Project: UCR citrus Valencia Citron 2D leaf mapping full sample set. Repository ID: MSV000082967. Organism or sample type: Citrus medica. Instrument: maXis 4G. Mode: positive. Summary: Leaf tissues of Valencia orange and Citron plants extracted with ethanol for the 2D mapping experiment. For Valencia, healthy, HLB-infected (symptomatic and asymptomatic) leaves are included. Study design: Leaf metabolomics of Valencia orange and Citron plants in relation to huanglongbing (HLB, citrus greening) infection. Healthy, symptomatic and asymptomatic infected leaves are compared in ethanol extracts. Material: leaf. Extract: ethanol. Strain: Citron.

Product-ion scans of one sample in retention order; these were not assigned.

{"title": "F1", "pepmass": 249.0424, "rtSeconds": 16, "mz_array": [94.927, 103.043, 104.107, 105.109, 116.054, 130.085, 133.012, 134.081, 161.034, 171.014, 207.005, 239.055, 247.202, 249.043], "intensity_array": [50, 87, 1000, 393, 62, 52, 58, 50, 108, 106, 73, 54, 158, 108]}

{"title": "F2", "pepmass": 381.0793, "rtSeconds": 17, "mz_array": [127.036, 147.041, 160.076, 186.967, 189.002, 220.044, 263.002, 283.070, 292.074, 349.656, 356.070, 363.071, 367.032, 381.079], "intensity_array": [24, 12, 11, 11, 12, 14, 12, 11, 12, 17, 15, 12, 11, 1000]}

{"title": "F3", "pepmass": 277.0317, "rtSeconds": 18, "mz_array": [102.058, 104.997, 128.981, 143.011, 156.062, 157.047, 160.095, 166.025, 171.037, 177.065, 258.102, 261.032, 275.118, 277.031], "intensity_array": [57, 87, 74, 117, 67, 84, 124, 104, 97, 111, 60, 70, 148, 1000]}

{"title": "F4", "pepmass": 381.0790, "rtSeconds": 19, "mz_array": [147.080, 212.052, 217.965, 222.039, 224.963, 229.986, 252.999, 260.965, 279.068, 304.059, 311.012, 333.169, 351.025, 381.078], "intensity_array": [77, 74, 94, 84, 87, 59, 74, 61, 92, 138, 64, 59, 61, 1000]}

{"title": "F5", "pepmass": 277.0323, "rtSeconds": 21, "mz_array": [113.021, 172.956, 188.087, 198.029, 200.053, 205.013, 208.063, 209.042, 213.034, 214.999, 240.033, 243.042, 249.044, 277.031], "intensity_array": [113, 131, 192, 155, 124, 137, 158, 120, 234, 155, 131, 165, 182, 1000]}

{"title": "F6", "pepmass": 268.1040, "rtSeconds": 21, "mz_array": [85.028, 119.037, 127.042, 134.046, 136.060, 137.062, 145.031, 175.037, 213.046, 268.107], "intensity_array": [42, 59, 70, 53, 1000, 318, 50, 73, 67, 774]}

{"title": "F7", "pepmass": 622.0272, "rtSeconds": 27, "mz_array": [180.973, 212.913, 251.899, 283.982, 289.944, 290.930, 300.287, 356.976, 358.403, 373.962, 413.944, 479.492, 558.012, 622.028], "intensity_array": [85, 116, 85, 100, 104, 208, 112, 100, 151, 93, 85, 112, 89, 1000]}

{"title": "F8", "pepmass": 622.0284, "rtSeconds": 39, "mz_array": [182.968, 203.022, 248.924, 248.985, 267.932, 329.893, 332.957, 396.035, 397.982, 407.824, 443.996, 558.012, 566.793, 622.029], "intensity_array": [91, 112, 108, 112, 100, 100, 91, 91, 71, 108, 71, 104, 87, 1000]}

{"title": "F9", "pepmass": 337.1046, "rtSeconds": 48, "mz_array": [97.026, 124.996, 156.953, 178.041, 208.946, 262.988, 286.950, 297.050, 317.097, 326.856, 328.904, 333.155, 334.036, 337.103], "intensity_array": [97, 84, 81, 72, 78, 106, 69, 78, 78, 87, 103, 78, 75, 1000]}

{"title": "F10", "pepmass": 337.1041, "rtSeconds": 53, "mz_array": [85.029, 130.048, 208.994, 231.004, 245.998, 263.078, 265.014, 297.016, 302.021, 306.005, 310.002, 319.084, 335.130, 337.104], "intensity_array": [88, 75, 75, 100, 91, 75, 88, 103, 84, 81, 75, 78, 72, 1000]}

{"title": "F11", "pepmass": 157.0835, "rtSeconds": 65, "mz_array": [107.951, 116.988, 125.001, 132.968, 135.006, 135.023, 138.021, 142.984, 153.958, 157.085], "intensity_array": [85, 137, 66, 250, 76, 85, 85, 127, 66, 1000]}

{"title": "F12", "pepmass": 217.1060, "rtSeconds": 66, "mz_array": [105.034, 137.030, 147.052, 152.084, 160.066, 172.977, 192.975, 193.989, 202.032, 217.104], "intensity_array": [100, 55, 92, 114, 70, 81, 66, 96, 133, 1000]}

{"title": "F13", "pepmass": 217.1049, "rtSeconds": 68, "mz_array": [120.078, 123.970, 152.963, 153.094, 167.026, 174.092, 180.962, 184.042, 186.939, 186.966, 188.980, 189.007, 191.975, 217.106], "intensity_array": [148, 110, 106, 110, 99, 103, 114, 148, 118, 106, 110, 145, 118, 1000]}

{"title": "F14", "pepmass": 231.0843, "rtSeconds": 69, "mz_array": [145.057, 149.939, 161.074, 204.942, 207.995], "intensity_array": [893, 1000, 964, 857, 821]}

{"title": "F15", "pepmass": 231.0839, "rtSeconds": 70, "mz_array": [84.042, 84.972, 97.028, 130.049, 159.000, 164.010, 169.047, 177.948, 181.035, 203.050, 214.110, 217.099, 221.067, 231.082], "intensity_array": [59, 50, 52, 52, 69, 52, 61, 57, 64, 61, 95, 104, 106, 1000]}

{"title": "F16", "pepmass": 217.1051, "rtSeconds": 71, "mz_array": [99.008, 146.997, 150.962, 168.025, 171.007, 200.120, 217.105], "intensity_array": [92, 78, 85, 116, 58, 88, 1000]}

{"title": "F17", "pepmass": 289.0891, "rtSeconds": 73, "mz_array": [111.082, 121.030, 129.103, 174.985, 180.880, 185.092, 199.059, 230.217, 243.044, 271.087, 279.027, 280.966, 287.075, 289.090], "intensity_array": [49, 61, 55, 59, 53, 67, 88, 53, 145, 78, 72, 59, 55, 1000]}

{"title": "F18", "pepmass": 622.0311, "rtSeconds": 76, "mz_array": [167.017, 182.024, 218.959, 226.916, 250.898, 311.951, 323.110, 354.956, 407.085, 558.000, 562.297, 574.971, 590.902, 622.030], "intensity_array": [74, 82, 119, 111, 111, 127, 82, 82, 82, 82, 78, 82, 107, 1000]}

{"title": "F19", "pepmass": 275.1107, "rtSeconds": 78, "mz_array": [172.094, 176.975, 190.108, 194.973, 217.102, 222.933, 252.961, 253.045, 273.163, 275.112], "intensity_array": [83, 80, 227, 70, 87, 107, 50, 83, 127, 1000]}

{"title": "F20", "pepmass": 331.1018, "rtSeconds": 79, "mz_array": [129.046, 149.059, 223.040, 229.028, 236.981, 245.106, 246.999, 273.063, 280.084, 287.110, 311.106, 329.088, 331.099], "intensity_array": [30, 113, 50, 52, 42, 41, 22, 48, 30, 48, 37, 26, 1000]}

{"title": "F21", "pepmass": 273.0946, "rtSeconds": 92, "mz_array": [85.025, 174.992, 250.969, 273.094], "intensity_array": [114, 52, 85, 1000]}

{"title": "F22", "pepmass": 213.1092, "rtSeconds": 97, "mz_array": [97.990, 102.055, 116.987, 123.038, 127.024, 147.041, 150.962, 153.082, 163.073, 176.034, 183.076, 191.970, 194.115, 213.109], "intensity_array": [73, 79, 73, 70, 73, 112, 76, 70, 79, 73, 87, 81, 81, 1000]}

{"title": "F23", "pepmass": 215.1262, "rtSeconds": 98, "mz_array": [113.964, 167.977, 198.123, 210.992, 215.126], "intensity_array": [92, 88, 96, 92, 1000]}

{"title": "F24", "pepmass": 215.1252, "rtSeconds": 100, "mz_array": [90.973, 93.065, 150.968, 197.115, 199.090, 210.075, 215.124], "intensity_array": [107, 117, 56, 117, 159, 65, 1000]}

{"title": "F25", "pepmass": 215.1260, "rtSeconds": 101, "mz_array": [137.033, 192.128, 199.114, 208.054, 215.127], "intensity_array": [48, 101, 131, 86, 1000]}

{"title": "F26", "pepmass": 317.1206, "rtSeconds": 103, "mz_array": [128.986, 136.928, 149.068, 150.066, 159.089, 159.970, 289.060, 317.121], "intensity_array": [48, 48, 91, 56, 84, 61, 114, 1000]}

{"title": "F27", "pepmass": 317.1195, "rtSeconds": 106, "mz_array": [86.097, 131.054, 149.058, 154.085, 165.016, 181.079, 191.066, 205.883, 213.027, 288.043, 306.085, 315.126, 315.178, 317.119], "intensity_array": [54, 68, 575, 120, 62, 64, 62, 56, 58, 105, 60, 109, 66, 1000]}

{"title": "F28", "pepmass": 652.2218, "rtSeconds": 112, "mz_array": [247.056, 271.054, 347.101, 348.132, 365.093, 366.129, 382.126, 384.153, 400.135, 407.129, 484.162, 502.179, 521.198, 652.223], "intensity_array": [157, 230, 181, 137, 234, 190, 262, 190, 419, 137, 206, 403, 177, 1000]}

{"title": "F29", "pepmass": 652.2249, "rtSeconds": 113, "mz_array": [121.026, 191.121, 203.039, 203.075, 264.078, 343.077, 347.093, 349.097, 400.134, 503.184, 516.174, 520.174, 634.221, 652.228], "intensity_array": [90, 81, 75, 79, 154, 73, 114, 70, 83, 81, 70, 160, 94, 1000]}

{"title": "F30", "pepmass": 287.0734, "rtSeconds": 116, "mz_array": [91.055, 125.061, 129.051, 138.061, 141.012, 169.086, 225.075, 229.055, 245.250, 275.068, 285.130, 287.077], "intensity_array": [106, 147, 78, 110, 159, 135, 86, 78, 143, 90, 118, 1000]}
